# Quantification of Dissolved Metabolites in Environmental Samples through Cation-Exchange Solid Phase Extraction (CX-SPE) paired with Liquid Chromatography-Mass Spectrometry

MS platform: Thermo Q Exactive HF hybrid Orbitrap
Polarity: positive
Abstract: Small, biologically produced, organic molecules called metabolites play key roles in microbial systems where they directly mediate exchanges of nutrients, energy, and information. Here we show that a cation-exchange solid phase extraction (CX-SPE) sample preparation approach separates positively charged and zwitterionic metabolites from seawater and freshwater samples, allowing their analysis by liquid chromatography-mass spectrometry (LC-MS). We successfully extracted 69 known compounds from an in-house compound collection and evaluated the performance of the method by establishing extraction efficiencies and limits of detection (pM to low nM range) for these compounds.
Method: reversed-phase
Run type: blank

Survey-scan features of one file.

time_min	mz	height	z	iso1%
10.37	362.306	6.1e4	-	-
10.38	430.244	7.6e4	-	-
10.38	442.202	1.5e5	1	30
10.38	91.030	1.2e5	-	-
10.39	102.092	1.8e5	-	-
10.40	536.244	7.5e4	1	34
10.40	222.526	6.9e4	-	-
10.40	271.227	3.5e5	1	17
10.40	95.050	2.4e5	-	-
10.41	188.564	3.0e5	-	-
10.43	219.175	2.0e5	1	19
10.43	300.290	6.4e4	-	-
10.44	143.011	2.8e5	-	-
10.44	95.050	2.5e5	-	-
10.45	249.185	2.8e5	1	19
10.45	102.092	1.9e5	-	-
10.46	380.078	1.1e5	1	22
10.46	293.211	1.4e5	1	26
10.46	94.546	1.3e5	-	-
10.48	273.185	6.8e4	-	-
10.48	502.242	2.1e5	1	29
10.48	461.215	6.3e4	-	-
10.50	402.250	7.8e4	-	-
10.51	222.527	6.2e4	-	-
10.52	347.212	1.2e5	1	25
10.52	95.050	2.6e5	-	-
10.52	153.993	6.8e4	-	-
10.54	327.253	2.2e5	1	23
10.54	437.175	7.4e4	1	30
10.54	556.443	1.5e5	1	35
10.54	438.083	6.2e4	-	-
10.55	512.417	3.9e5	1	27
10.55	222.526	6.3e4	-	-
10.55	327.078	4.1e5	1	21
10.55	209.077	1.2e5	-	-
10.55	299.258	6.1e4	-	-
10.56	372.136	1.4e5	1	17
10.56	140.021	4.8e5	1	5
10.56	111.021	4.0e5	-	-
10.56	188.564	3.4e5	-	-
10.56	437.215	1.5e5	1	25
10.56	429.319	9.3e4	-	-
10.56	281.248	8.7e4	-	-
10.57	336.311	1.4e5	1	21
10.58	380.337	3.9e5	1	18
10.58	407.051	3.3e5	1	31
10.58	311.164	1.4e5	-	-
10.58	363.311	9.8e4	-	-
10.58	269.190	1.2e5	-	-
10.59	222.528	6.5e4	-	-
10.60	293.211	1.4e5	-	-
10.60	102.092	1.8e5	-	-
10.61	288.232	1.6e5	1	21
10.61	111.541	2.1e5	-	-
10.62	188.564	3.0e5	-	-
10.62	102.092	1.9e5	-	-
10.63	453.257	8.6e4	1	31
10.63	233.194	4.1e5	1	13
10.63	124.041	1.1e5	-	-
10.63	344.158	8.8e4	-	-
10.64	486.192	7.0e4	-	-
10.64	365.136	4.6e5	-	-
10.65	388.212	3.9e5	-	-
10.65	188.564	3.2e5	-	-
10.66	343.154	3.9e5	-	-
10.67	360.181	2.9e5	1	25
10.67	102.092	2.0e5	-	-
10.67	389.216	9.3e4	-	-
10.67	280.163	7.1e4	-	-
10.67	105.034	1.2e5	-	-
10.67	366.140	1.1e5	-	-
10.68	480.336	8.2e4	2	59
10.68	232.081	6.3e4	-	-
10.68	219.607	9.4e4	-	-
10.68	556.443	9.0e4	1	29
10.68	502.349	6.5e4	2	64
10.69	277.180	1.2e5	1	22
10.69	458.322	1.0e5	2	53
10.70	512.417	1.2e5	-	-
10.70	324.217	1.2e5	-	-
10.71	279.159	4.2e5	-	-
10.71	301.141	1.6e5	-	-
10.72	271.206	1.9e5	-	-
10.72	468.390	1.3e5	1	23
10.72	205.086	6.2e4	-	-
10.72	111.021	3.7e5	-	-
10.72	424.364	1.7e5	1	28
10.72	285.112	8.0e4	-	-
10.74	102.092	1.9e5	-	-
10.74	336.311	1.8e5	1	25
10.74	380.337	1.7e5	1	23
10.74	363.311	7.9e4	-	-
10.74	341.267	6.7e4	-	-
10.75	319.285	1.1e5	1	21
10.75	546.401	6.3e4	-	-
10.77	188.564	3.5e5	-	-
10.77	347.212	3.3e5	1	25
10.77	275.258	1.0e5	-	-
10.77	292.285	7.0e4	-	-
10.77	590.427	6.7e4	-	-
10.79	458.348	1.0e5	-	-
10.79	502.375	8.6e4	-	-
10.79	331.226	6.0e4	-	-
10.81	420.290	1.2e5	1	23
10.81	281.169	7.9e4	-	-
10.81	208.117	6.5e4	-	-
10.82	370.296	2.0e5	-	-
10.82	124.041	1.0e5	-	-
10.82	111.021	3.5e5	-	-
10.82	414.322	1.5e5	1	28
10.82	238.199	6.4e4	-	-
10.83	106.029	8.7e4	-	-
10.83	222.528	6.4e4	-	-
10.84	188.564	3.0e5	-	-
10.84	232.128	6.7e4	-	-
10.84	375.251	6.5e4	-	-
10.85	333.106	1.1e5	-	-
10.85	365.230	8.0e4	-	-
10.85	326.269	7.6e4	-	-
10.85	190.072	6.8e4	-	-
10.86	360.275	3.6e5	1	21
10.86	389.112	3.0e5	1	23
10.86	411.094	1.7e5	1	29
10.86	297.083	1.3e5	-	-
10.86	406.139	7.9e4	-	-
10.86	434.170	7.5e4	-	-
10.86	371.102	6.1e4	-	-
10.86	223.064	1.1e5	-	-
10.87	192.062	1.4e5	-	-
10.87	332.295	1.2e5	-	-
10.87	548.244	6.2e4	-	-
10.87	94.547	9.1e4	-	-
10.87	199.170	6.5e4	-	-
10.88	267.175	2.0e5	1	21
10.89	165.068	1.1e5	-	-
10.89	570.458	7.4e4	1	33
10.89	254.248	6.6e4	-	-
10.90	102.092	2.0e5	-	-
10.90	228.232	1.0e5	-	-
10.91	526.432	2.1e5	1	31
10.91	232.170	8.1e4	-	-
10.91	130.522	8.0e4	-	-
10.91	393.305	6.1e4	-	-
10.93	330.337	7.3e4	-	-
10.93	482.406	4.7e5	1	26
10.94	205.086	2.6e5	1	12
10.94	332.965	2.3e5	1	17
10.94	412.249	1.5e5	1	25
10.94	351.100	1.0e5	-	-
10.94	343.097	1.0e5	-	-
10.94	330.170	7.5e4	-	-
10.94	190.050	2.2e5	1	16
10.94	121.029	6.6e4	-	-
10.95	94.547	8.1e4	-	-
10.95	421.353	6.2e4	-	-
10.95	102.092	2.1e5	-	-
10.96	283.263	1.8e5	1	20
10.96	443.335	1.0e5	-	-
10.97	297.243	2.4e5	1	19
10.97	399.309	8.2e4	-	-
10.97	124.041	1.0e5	-	-
10.98	377.327	1.5e5	1	26
10.98	151.097	7.8e4	-	-
10.98	355.282	1.1e5	-	-
10.98	303.232	8.9e4	-	-
10.98	378.358	6.3e4	-	-
10.98	422.384	6.1e4	-	-
10.99	350.327	3.7e5	1	19
10.99	269.190	1.1e5	-	-
10.99	333.300	6.7e4	-	-
11.00	329.211	9.7e4	-	-
11.00	111.021	4.2e5	-	-
11.03	388.270	2.4e5	1	17
11.03	279.232	1.9e5	-	-
11.03	311.256	6.9e4	-	-
11.03	111.021	3.8e5	-	-
11.03	124.041	1.1e5	-	-
11.03	393.225	8.7e4	-	-
11.04	255.211	1.9e5	1	22
11.04	230.617	1.3e5	2	25
11.04	210.104	7.3e4	-	-
11.04	173.133	3.0e5	1	14
11.04	231.625	2.3e5	2	33
11.05	467.222	2.2e5	1	30
11.05	208.622	1.9e5	2	32
11.05	462.243	1.4e5	1	27
11.05	251.131	7.7e4	-	-
11.05	424.180	7.1e4	-	-
11.05	299.201	7.1e4	-	-
11.05	211.112	9.4e4	-	-
11.05	325.238	6.4e4	-	-
11.05	421.217	6.3e4	-	-
11.06	526.432	7.3e4	-	-
11.06	222.528	6.4e4	-	-
11.06	330.337	1.3e5	1	19
11.06	209.077	1.1e5	-	-
11.06	271.206	6.9e4	-	-
11.07	188.564	2.8e5	-	-
11.07	393.305	1.2e5	1	26
11.08	414.304	8.9e4	-	-
11.10	124.041	9.2e4	-	-
11.12	115.016	1.8e5	-	-
11.13	496.306	6.3e4	-	-
11.14	124.041	1.0e5	-	-
11.14	319.191	6.3e4	-	-
11.16	111.021	4.1e5	-	-
11.16	408.254	3.1e5	1	30
11.16	452.280	1.6e5	1	34
11.17	436.285	6.1e4	-	-
11.18	102.092	1.9e5	-	-
11.19	95.044	1.8e5	-	-
11.19	209.077	1.1e5	-	-
11.19	123.551	1.0e5	-	-
11.20	111.021	3.9e5	-	-
11.20	94.547	8.2e4	-	-
11.22	364.227	1.9e5	1	33
11.23	124.041	9.7e4	-	-
11.23	300.262	6.1e4	-	-
11.25	299.258	3.0e5	-	-
11.25	414.304	9.8e4	1	35
11.26	301.216	1.6e5	1	25
11.28	222.528	6.5e4	-	-
11.29	188.564	3.8e5	-	-
11.29	102.092	2.1e5	-	-
11.30	452.395	1.3e5	-	-
11.30	95.050	2.2e5	-	-
11.31	276.913	1.4e5	-	-
11.33	408.369	1.6e5	1	28
11.33	395.241	1.3e5	1	25
11.35	247.133	9.2e4	-	-
11.35	296.971	2.9e5	-	-
11.35	124.041	9.6e4	-	-
11.36	364.342	1.2e5	-	-
11.36	104.532	8.6e4	-	-
11.38	303.232	3.6e5	1	22
11.38	348.290	1.6e5	1	25
11.38	320.259	1.1e5	-	-
11.38	305.248	6.1e4	-	-
11.38	102.092	2.1e5	-	-
11.39	327.253	3.0e5	1	22
11.39	102.533	4.7e5	-	-
11.40	403.233	2.0e5	1	22
11.40	425.215	8.2e4	-	-
11.41	109.023	3.2e5	-	-
11.41	116.015	1.2e5	-	-
11.42	340.264	2.2e5	1	21
11.42	222.530	6.6e4	-	-
11.44	111.021	4.0e5	-	-
11.44	114.017	2.6e5	-	-
11.45	188.563	3.1e5	-	-
11.47	257.227	1.3e5	-	-
11.48	188.564	2.9e5	-	-
11.48	281.248	6.3e4	-	-
11.49	415.237	7.4e4	-	-
11.49	246.659	2.8e5	2	27
11.49	226.146	2.0e5	2	19
11.49	331.285	9.4e4	-	-
11.50	95.050	2.1e5	-	-
11.50	102.092	1.9e5	-	-
11.52	111.021	4.3e5	-	-
11.53	212.032	8.0e4	-	-
11.54	280.264	6.9e4	-	-
11.57	94.546	1.1e5	-	-
11.58	188.564	2.8e5	-	-
11.58	222.530	6.8e4	-	-
11.60	256.264	3.5e5	1	20
11.60	102.092	2.0e5	-	-
11.60	124.042	8.8e4	-	-
11.62	285.222	2.3e5	-	-
11.62	336.326	1.1e5	1	27
11.65	286.225	6.2e4	-	-
11.67	102.092	1.9e5	-	-
11.68	124.041	9.2e4	-	-
11.69	270.279	4.3e5	1	17
11.69	95.050	1.8e5	-	-
11.70	188.564	2.7e5	-	-
11.71	111.021	4.5e5	-	-
11.72	282.279	6.5e4	-	-
11.72	476.280	9.0e4	-	-
11.74	305.248	1.4e5	1	20
11.74	91.030	1.3e5	-	-
11.79	485.113	1.1e5	1	23
11.79	445.121	6.6e4	-	-
11.79	480.158	2.1e5	1	33
11.79	463.131	1.8e5	1	33
11.79	124.041	9.5e4	-	-
11.83	283.263	4.1e5	1	19
11.83	225.030	1.8e5	-	-
11.84	265.253	1.0e5	-	-
11.84	188.564	2.6e5	-	-
11.85	420.290	9.4e4	-	-
11.85	124.041	8.5e4	-	-
11.85	102.092	1.9e5	-	-
11.87	222.531	6.6e4	-	-
11.88	188.564	3.1e5	2	12
11.89	171.138	2.8e5	-	-
11.89	95.050	1.9e5	-	-
11.89	448.364	1.6e5	1	28
11.89	209.077	1.3e5	-	-
11.89	403.306	2.2e5	1	20
11.91	102.092	2.0e5	-	-
11.93	282.279	3.0e5	1	20
11.93	95.050	1.8e5	-	-
11.96	102.092	2.0e5	-	-
11.96	270.279	1.1e5	-	-
11.97	111.021	4.5e5	-	-
11.97	352.321	1.6e5	1	23
11.97	122.060	2.0e5	-	-
11.97	124.041	8.9e4	-	-
11.98	326.306	7.9e4	-	-
11.98	188.564	3.0e5	-	-
11.98	91.030	1.3e5	-	-
12.00	307.911	6.9e4	-	-
12.01	286.942	2.2e5	-	-
12.01	377.248	1.6e5	1	26
12.03	353.121	7.1e4	-	-
12.04	110.522	4.3e5	-	-
12.04	200.008	2.5e5	-	-
12.04	423.243	8.3e4	1	37
12.07	406.217	5.0e5	1	27
12.07	451.275	1.4e5	-	-
12.08	188.564	2.4e5	-	-
12.09	124.041	7.8e4	-	-
12.10	102.092	1.8e5	-	-
12.10	356.316	1.1e5	1	25
12.10	310.311	9.3e4	1	27
12.11	240.162	3.6e5	2	27
12.11	359.316	1.4e5	1	25
12.11	443.269	1.2e5	1	23
12.11	367.246	7.0e4	-	-
12.11	260.675	4.0e5	2	23
12.15	479.096	1.6e5	1	29
12.19	308.295	9.6e4	-	-
12.19	124.041	8.9e4	-	-
12.20	95.050	1.6e5	-	-
12.20	354.337	1.3e5	-	-
12.22	188.564	3.2e5	-	-
12.22	527.404	6.1e4	-	-
12.25	384.326	8.0e4	-	-
12.25	505.390	6.3e4	2	47
12.26	196.017	4.3e5	-	-
12.26	271.275	3.7e5	1	18
12.26	427.369	1.2e5	-	-
12.26	423.244	1.1e5	1	29
12.26	451.275	4.7e5	1	31
12.26	263.612	9.9e4	-	-
12.26	428.199	7.0e4	-	-
12.26	505.322	6.9e4	1	40
12.28	111.021	4.8e5	-	-
12.28	181.015	9.1e4	-	-
12.29	94.546	1.2e5	-	-
12.30	124.041	8.5e4	-	-
12.32	188.564	2.6e5	-	-
12.32	479.096	2.2e5	1	29
12.32	102.092	2.2e5	-	-
12.33	125.045	6.2e4	-	-
12.35	123.545	1.3e5	-	-
12.35	222.532	6.5e4	-	-
12.38	91.030	1.4e5	-	-
12.38	124.041	7.9e4	-	-
12.38	310.311	3.8e5	1	21
12.39	247.013	6.5e4	-	-
12.39	94.547	7.6e4	-	-
12.42	95.050	1.5e5	-	-
12.43	124.041	7.9e4	-	-
12.45	111.021	5.0e5	-	-
12.46	288.039	7.3e4	-	-
12.50	209.987	9.0e4	-	-
12.50	462.343	8.5e4	1	32
12.50	138.995	1.6e5	-	-
12.51	334.311	6.2e4	-	-
12.52	188.564	2.2e5	-	-
12.52	111.021	4.5e5	-	-
12.52	554.177	2.3e5	1	35
12.52	371.102	6.3e4	-	-
12.53	236.172	7.0e4	-	-
12.55	447.347	8.5e4	-	-
12.55	126.542	6.1e4	-	-
12.56	188.564	2.3e5	-	-
12.58	124.041	7.9e4	-	-
12.59	226.180	2.7e5	1	11
12.59	188.563	2.1e5	-	-
12.59	405.279	1.4e5	1	24
12.59	408.309	8.9e4	-	-
12.59	431.385	1.7e5	1	27
12.59	209.154	1.0e5	-	-
12.59	244.191	8.1e4	-	-
12.59	410.258	6.4e4	-	-
12.60	288.939	7.9e4	-	-
12.62	298.311	1.2e5	1	28
12.62	384.326	3.3e5	1	31
12.64	188.564	2.4e5	-	-
12.64	124.041	8.3e4	-	-
12.65	508.422	1.3e5	1	28
12.65	336.326	1.7e5	-	-
12.65	476.323	6.7e4	-	-
12.66	188.564	2.5e5	-	-
12.67	324.326	6.6e4	-	-
12.68	188.564	2.4e5	-	-
12.68	102.092	2.0e5	-	-
